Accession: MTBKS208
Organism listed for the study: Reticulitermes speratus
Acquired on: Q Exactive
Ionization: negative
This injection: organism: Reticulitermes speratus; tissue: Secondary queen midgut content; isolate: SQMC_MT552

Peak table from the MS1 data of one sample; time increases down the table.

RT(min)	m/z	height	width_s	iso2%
16.75	414.912	1.8e4	97	-
16.75	295.043	1.4e4	48	-
16.75	384.055	1.4e4	22	-
16.77	307.937	1.9e4	68	-
16.77	408.895	1.7e4	36	-
16.77	618.764	1.4e4	11	-
16.80	273.882	2.7e4	92	-
16.80	573.789	2.2e4	54	-
16.80	703.262	1.6e4	44	-
16.80	439.814	1.5e4	19	-
16.82	358.851	1.6e4	14	-
16.82	304.958	1.4e4	9	-
16.82	369.922	1.4e4	28	-
16.85	344.979	1.9e4	63	-
16.85	386.894	1.9e4	80	-
16.85	343.045	1.8e4	31	-
16.85	447.865	1.6e4	11	-
16.85	308.864	1.4e4	11	-
16.88	566.772	2.9e4	84	-
16.88	660.709	2.1e4	35	-
16.88	407.826	1.5e4	15	-
16.91	409.867	1.9e4	25	-
16.91	232.914	1.8e4	51	-
16.91	431.892	1.7e4	17	-
16.91	502.857	1.5e4	21	-
16.91	377.938	1.5e4	17	-
16.94	602.792	2.5e4	29	-
16.94	307.890	2.2e4	38	-
16.94	508.778	1.9e4	28	-
16.94	409.956	1.5e4	24	-
16.94	441.837	1.4e4	23	-
16.97	424.832	2.0e4	53	-
16.97	300.005	1.8e4	13	-
16.97	535.806	1.5e4	22	-
16.97	327.888	1.4e4	28	-
17.00	296.913	2.0e4	12	-
17.00	309.921	1.9e4	79	-
17.00	379.866	1.7e4	55	-
17.00	420.892	1.7e4	16	-
17.00	698.911	1.6e4	13	-
